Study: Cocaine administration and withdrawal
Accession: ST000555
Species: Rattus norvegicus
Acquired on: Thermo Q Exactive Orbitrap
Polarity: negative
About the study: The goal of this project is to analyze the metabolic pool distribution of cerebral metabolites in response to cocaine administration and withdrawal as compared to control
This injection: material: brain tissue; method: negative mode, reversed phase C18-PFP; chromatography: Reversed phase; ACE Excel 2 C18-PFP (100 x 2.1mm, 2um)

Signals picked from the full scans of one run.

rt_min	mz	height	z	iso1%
5.43	840.9	1.7e4	-	-
5.43	105.0	1.3e4	-	-
5.44	231.3	3.8e4	-	-
5.44	918.9	3.2e4	-	-
5.44	701.4	3.4e4	-	-
5.44	637.1	3.1e4	-	-
5.44	954.4	2.7e4	-	-
5.44	309.5	1.3e4	-	-
5.45	895.1	3.1e4	-	-
5.45	382.3	2.1e4	-	-
5.46	866.3	3.3e4	-	-
5.46	115.0	2.9e4	-	-
5.46	915.9	2.6e4	-	-
5.46	403.3	2.6e4	-	-
5.46	740.4	2.5e4	1	49
5.46	980.1	2.5e4	-	-
5.46	547.7	1.7e4	-	-
5.46	393.7	3.6e4	-	-
5.46	545.5	3.0e4	-	-
5.46	611.2	2.9e4	-	-
5.46	789.3	2.8e4	-	-
5.46	668.6	2.4e4	-	-
5.46	634.4	2.4e4	-	-
5.46	989.0	2.2e4	-	-
5.47	715.5	3.9e4	-	-
5.47	479.6	3.8e4	-	-
5.47	397.2	3.3e4	-	-
5.47	652.3	3.1e4	-	-
5.47	603.0	2.7e4	-	-
5.47	635.5	2.5e4	-	-
5.47	734.6	2.5e4	-	-
5.47	340.2	2.3e4	-	-
5.47	343.2	1.9e4	-	-
5.47	827.2	1.8e4	-	-
5.47	356.5	1.6e4	-	-
5.47	952.5	1.3e4	-	-
5.47	691.1	1.3e4	-	-
5.47	464.9	1.0e4	-	-
5.47	322.3	8.0e3	-	-
5.48	662.1	3.9e4	-	-
5.48	600.6	3.5e4	-	-
5.48	393.1	3.0e4	-	-
5.48	297.3	2.8e4	-	-
5.48	971.4	2.5e4	-	-
5.48	679.3	2.4e4	-	-
5.48	960.7	2.0e4	-	-
5.48	405.2	1.8e4	-	-
5.48	542.0	1.5e4	-	-
5.48	209.2	8.8e3	-	-
5.48	335.3	3.9e4	-	-
5.48	680.7	3.1e4	-	-
5.48	143.1	2.4e4	-	-
5.48	910.8	2.3e4	-	-
5.48	377.0	2.3e4	-	-
5.48	685.9	2.1e4	-	-
5.48	636.4	1.7e4	-	-
5.48	744.5	1.3e4	-	-
5.48	731.8	1.1e4	-	-
5.48	742.5	9.4e3	-	-
5.49	667.4	3.7e4	-	-
5.49	427.1	2.6e4	-	-
5.49	854.3	1.9e4	-	-
5.49	376.3	1.8e4	-	-
5.49	700.6	1.8e4	-	-
5.49	853.3	1.5e4	-	-
5.49	713.5	5.9e3	-	-
5.50	301.3	3.1e4	-	-
5.50	901.2	2.9e4	-	-
5.50	979.2	2.3e4	-	-
5.50	931.1	1.7e4	-	-
5.50	827.7	1.4e4	-	-
5.50	907.3	1.4e4	-	-
5.50	406.4	1.2e4	-	-
5.50	677.5	1.1e4	-	-
5.50	799.6	1.1e4	-	-
5.50	813.9	8.4e3	-	-
5.50	749.6	7.5e3	-	-
5.51	910.4	2.2e4	-	-
5.51	915.4	1.4e4	-	-
5.51	947.0	7.5e3	-	-
5.51	533.6	1.9e4	-	-
5.51	391.0	1.7e4	-	-
5.51	790.0	1.4e4	-	-
5.51	823.5	1.2e4	-	-
5.51	972.2	1.1e4	-	-
5.51	683.3	1.1e4	-	-
5.51	917.6	9.3e3	-	-
5.51	247.3	9.0e3	-	-
5.51	522.5	8.2e3	-	-
5.51	721.5	7.9e3	-	-
5.51	750.8	7.8e3	-	-
5.52	538.7	3.1e4	-	-
5.52	668.8	1.6e4	-	-
5.52	882.1	1.6e4	-	-
5.52	977.6	1.5e4	-	-
5.52	659.7	1.4e4	-	-
5.52	251.0	1.1e4	-	-
5.52	793.4	1.0e4	-	-
5.52	666.1	9.7e3	-	-
5.52	556.9	9.2e3	-	-
5.52	257.4	9.1e3	-	-
5.52	981.9	8.6e3	-	-
5.52	411.3	8.5e3	-	-
5.52	825.6	8.1e3	-	-
5.52	523.4	7.0e3	-	-
5.52	745.7	6.6e3	-	-
5.52	922.5	6.5e3	-	-
5.52	959.7	2.8e4	-	-
5.52	894.4	2.1e4	-	-
5.52	221.1	1.8e4	-	-
5.52	681.7	1.7e4	-	-
5.52	905.2	1.4e4	-	-
5.52	912.4	1.3e4	-	-
5.52	830.1	1.0e4	-	-
5.52	213.3	9.4e3	-	-
5.52	105.1	8.2e3	-	-
5.52	678.3	8.2e3	-	-
5.52	547.7	7.7e3	-	-
5.52	968.9	7.7e3	-	-
5.52	936.5	7.2e3	-	-
5.52	321.3	6.9e3	-	-
5.53	862.5	3.0e4	1	76
5.53	938.4	2.2e4	-	-
5.53	892.1	1.5e4	-	-
5.53	227.2	1.4e4	-	-
5.53	864.1	1.4e4	-	-
5.53	310.7	1.2e4	-	-
5.53	681.3	1.0e4	-	-
5.53	621.6	9.8e3	-	-
5.53	951.9	9.7e3	-	-
5.53	775.8	9.4e3	-	-
5.53	752.9	8.4e3	-	-
5.53	865.7	7.3e3	1	69
5.53	975.9	7.0e3	-	-
5.53	607.2	5.7e3	1	54
5.54	810.5	2.6e4	-	-
5.54	971.0	1.3e4	-	-
5.54	934.1	1.1e4	-	-
5.54	413.6	1.0e4	-	-
5.54	931.9	1.0e4	-	-
5.54	368.4	9.9e3	-	-
5.54	687.9	9.3e3	-	-
5.54	943.4	9.3e3	1	79
5.54	593.4	6.7e3	-	-
5.54	885.2	6.5e3	-	-
5.54	372.3	2.9e4	1	38
5.54	726.7	2.8e4	-	-
5.54	869.5	2.2e4	1	44
5.54	900.5	1.8e4	-	-
5.54	993.5	1.8e4	-	-
5.54	914.3	1.7e4	-	-
5.54	851.6	1.5e4	1	79
5.54	731.1	1.4e4	-	-
5.54	992.4	1.2e4	-	-
5.54	940.6	1.2e4	-	-
5.54	693.3	1.1e4	-	-
5.54	480.4	1.0e4	-	-
5.54	805.5	9.9e3	-	-
5.54	777.5	7.9e3	-	-
5.54	946.4	7.5e3	-	-
5.54	985.9	7.2e3	-	-
5.55	325.3	1.6e4	-	-
5.55	714.6	1.6e4	-	-
5.55	731.6	1.5e4	-	-
5.55	687.5	1.3e4	-	-
5.55	326.4	1.1e4	-	-
5.55	741.4	1.1e4	-	-
5.55	722.6	9.8e3	-	-
5.55	949.9	8.8e3	-	-
5.55	812.6	7.7e3	-	-
5.55	524.4	7.4e3	-	-
5.55	822.1	6.8e3	-	-
5.56	808.3	1.3e4	-	-
5.56	703.7	1.1e4	-	-
5.56	701.6	1.1e4	-	-
5.56	738.6	1.1e4	-	-
5.56	942.9	9.6e3	-	-
5.56	800.4	8.3e3	-	-
5.56	969.6	8.1e3	-	-
5.56	585.3	7.4e3	-	-
5.56	758.6	7.0e3	-	-
5.56	994.9	5.8e3	-	-
5.56	525.6	5.6e3	-	-
5.56	901.6	2.9e4	-	-
5.56	857.8	2.2e4	-	-
5.56	899.2	2.0e4	-	-
5.56	893.5	1.9e4	-	-
5.56	583.4	1.9e4	-	-
5.56	919.9	1.7e4	-	-
5.56	605.9	1.4e4	-	-
5.56	653.5	1.1e4	-	-
5.56	822.6	8.5e3	-	-
5.56	972.9	8.3e3	-	-
5.56	814.5	7.1e3	-	-
5.57	394.5	3.6e4	-	-
5.57	433.3	1.9e4	1	44
5.57	909.2	1.6e4	-	-
5.57	986.9	1.6e4	-	-
5.57	396.9	1.5e4	-	-
5.57	868.7	1.2e4	-	-
5.57	407.4	9.6e3	-	-
5.57	844.2	8.5e3	-	-
5.57	534.2	7.9e3	-	-
5.57	694.4	6.3e3	-	-
5.57	990.8	5.9e3	-	-
5.58	661.8	3.5e4	-	-
5.58	519.6	3.3e4	-	-
5.58	613.3	2.8e4	-	-
5.58	692.5	2.8e4	-	-
5.58	965.0	2.7e4	1	66
5.58	416.2	2.5e4	-	-
5.58	402.4	2.3e4	-	-
5.58	960.2	2.2e4	-	-
5.58	305.3	2.0e4	-	-
5.58	911.4	1.7e4	-	-
5.58	173.0	1.7e4	-	-
5.58	642.0	1.5e4	-	-
5.58	748.4	1.5e4	-	-
5.58	113.0	1.3e4	-	-
5.58	954.6	1.3e4	-	-
5.58	523.5	1.3e4	-	-
5.58	465.3	1.3e4	-	-
5.58	891.9	1.2e4	-	-
5.58	792.3	1.2e4	-	-
5.58	541.8	1.0e4	-	-
5.58	595.6	1.0e4	1	53
5.58	428.4	9.3e3	-	-
5.58	431.4	9.0e3	-	-
5.58	511.7	8.9e3	-	-
5.58	429.5	7.6e3	-	-
5.58	867.3	7.5e3	-	-
5.58	807.5	7.5e3	-	-
5.58	393.7	3.6e4	-	-
5.58	966.3	2.9e4	1	72
5.58	956.1	2.8e4	-	-
5.58	664.7	2.6e4	-	-
5.58	627.4	2.1e4	-	-
5.58	672.7	2.0e4	-	-
5.58	600.4	2.0e4	-	-
5.58	721.6	1.5e4	-	-
5.58	986.5	1.3e4	-	-
5.58	671.7	1.3e4	-	-
5.58	682.5	1.2e4	-	-
5.58	158.9	1.1e4	-	-
5.58	843.6	1.1e4	-	-
5.58	572.3	1.1e4	-	-
5.58	514.4	1.1e4	-	-
5.58	460.2	1.0e4	-	-
5.58	87.0	9.8e3	-	-
5.58	936.0	8.7e3	-	-
5.58	656.0	8.1e3	-	-
5.58	233.2	7.1e3	-	-
5.58	997.8	7.0e3	-	-
5.58	419.8	6.1e3	-	-
5.58	704.9	5.7e3	-	-
5.59	955.7	3.5e4	-	-
5.59	789.6	3.3e4	-	-
5.59	859.3	2.9e4	-	-
5.59	666.7	2.8e4	-	-
5.59	931.6	2.4e4	-	-
5.59	928.3	2.0e4	-	-
5.59	634.0	1.8e4	-	-
5.59	417.4	1.7e4	-	-
5.59	852.3	1.6e4	-	-
5.59	879.4	1.5e4	-	-
5.59	644.5	1.4e4	-	-
5.59	348.3	1.1e4	-	-
5.59	713.4	9.1e3	-	-
5.59	734.5	8.9e3	-	-
5.59	376.8	8.5e3	-	-
5.59	201.1	8.5e3	-	-
5.59	187.2	7.4e3	-	-
5.59	883.3	6.8e3	-	-
5.60	898.7	2.7e4	-	-
5.60	791.7	1.9e4	-	-
5.60	978.3	1.8e4	-	-
5.60	800.9	1.2e4	-	-
5.60	141.0	9.0e3	-	-
5.60	250.3	7.4e3	-	-
5.60	603.7	3.4e4	-	-
5.60	900.8	2.8e4	-	-
5.60	231.2	2.5e4	-	-
5.60	342.8	2.2e4	-	-
5.60	553.3	2.0e4	-	-
5.60	589.5	1.9e4	-	-
5.60	824.1	1.9e4	-	-
5.60	225.4	1.7e4	-	-
5.60	659.0	1.5e4	-	-
5.60	853.4	1.5e4	-	-
5.60	680.6	1.5e4	-	-
5.60	880.1	1.5e4	-	-
5.60	709.4	1.5e4	-	-
5.60	999.7	1.4e4	-	-
5.60	681.5	1.4e4	-	-
5.60	776.4	1.4e4	-	-
5.60	380.4	1.2e4	-	-
5.60	571.2	1.2e4	-	-
5.60	762.6	1.2e4	-	-
5.60	933.5	1.1e4	-	-
5.60	950.9	1.1e4	-	-
5.60	920.3	1.1e4	-	-
5.60	942.6	1.1e4	-	-
5.60	461.5	1.0e4	-	-
5.60	913.1	1.0e4	-	-
5.60	579.1	1.0e4	-	-
5.60	261.3	7.6e3	-	-
5.61	728.9	3.9e4	1	64
5.61	730.3	3.9e4	-	-
5.61	978.7	3.9e4	-	-
5.61	792.5	3.7e4	-	-
5.61	720.8	3.2e4	-	-
5.61	745.2	2.8e4	-	-
5.61	464.4	2.5e4	-	-
5.61	480.5	2.4e4	-	-
5.61	826.6	2.2e4	-	-
5.61	926.2	2.1e4	-	-
5.61	339.4	1.9e4	-	-
5.61	519.5	1.9e4	-	-
5.61	798.0	1.8e4	-	-
5.61	733.6	1.8e4	-	-
5.61	422.3	1.8e4	-	-
5.61	343.5	1.8e4	-	-
5.61	337.4	1.7e4	-	-
5.61	474.4	1.5e4	-	-
5.61	743.5	1.3e4	-	-
5.61	323.4	1.3e4	-	-
5.61	914.7	1.2e4	-	-
5.61	676.8	1.1e4	-	-
5.61	425.4	1.1e4	-	-
5.61	669.0	1.0e4	-	-
5.61	623.7	1.0e4	-	-
5.61	371.3	1.0e4	-	-
5.61	379.3	8.9e3	-	-
5.61	98.9	8.6e3	-	-
5.61	707.9	6.6e3	-	-
5.61	235.3	6.4e3	-	-
5.62	857.6	3.3e4	1	68
5.62	459.4	3.1e4	-	-
5.62	932.9	2.9e4	1	58
5.62	944.1	2.7e4	-	-
5.62	796.6	2.5e4	-	-
5.62	773.8	2.4e4	1	52
5.62	452.4	2.1e4	-	-
5.62	101.0	2.1e4	-	-
5.62	213.1	2.0e4	-	-
5.62	939.2	1.9e4	-	-
5.62	957.9	1.8e4	-	-
5.62	763.6	1.7e4	-	-
5.62	907.0	1.5e4	-	-
5.62	606.3	1.3e4	-	-
5.62	249.3	1.3e4	-	-
5.62	370.8	1.1e4	-	-
5.62	564.5	9.9e3	-	-
5.62	506.3	9.8e3	-	-
5.62	655.9	7.6e3	-	-
5.62	705.9	7.6e3	-	-
5.62	894.7	3.9e4	-	-
5.62	848.4	2.7e4	-	-
5.62	685.9	2.6e4	-	-
5.62	841.3	2.4e4	-	-
5.62	955.5	2.1e4	-	-
5.62	836.5	2.0e4	-	-
5.62	953.4	1.8e4	-	-
5.62	962.1	1.7e4	-	-
5.62	389.3	1.6e4	-	-
5.62	922.6	1.4e4	-	-
5.62	828.7	1.3e4	-	-
5.62	410.3	1.3e4	-	-
5.62	158.2	1.2e4	-	-
5.62	794.1	1.2e4	-	-
5.62	975.7	1.2e4	-	-
5.62	814.9	1.0e4	-	-
5.62	684.4	7.1e3	-	-
5.63	897.5	3.1e4	-	-
5.63	896.6	3.1e4	-	-
5.63	578.1	2.8e4	-	-
5.63	847.6	2.4e4	-	-
5.63	871.5	2.1e4	-	-
5.63	905.3	2.0e4	-	-
5.63	121.0	1.3e4	-	-
5.63	973.6	1.3e4	-	-
5.63	651.8	1.1e4	-	-
5.63	498.7	1.1e4	-	-
5.63	740.7	1.0e4	-	-
5.63	752.5	7.8e3	-	-
5.63	378.4	7.2e3	-	-
5.63	429.2	6.4e3	-	-
5.63	769.5	5.9e3	-	-
5.64	847.2	2.6e4	-	-
5.64	912.3	2.1e4	-	-
5.64	893.2	1.9e4	-	-
5.64	854.7	1.7e4	-	-
5.64	927.7	1.0e4	-	-
5.64	882.2	1.0e4	-	-
5.64	988.9	8.9e3	-	-
5.64	944.6	8.7e3	-	-
5.64	816.5	7.9e3	-	-
5.64	787.5	6.0e3	-	-
5.65	903.3	3.3e4	-	-
5.65	916.3	2.3e4	-	-
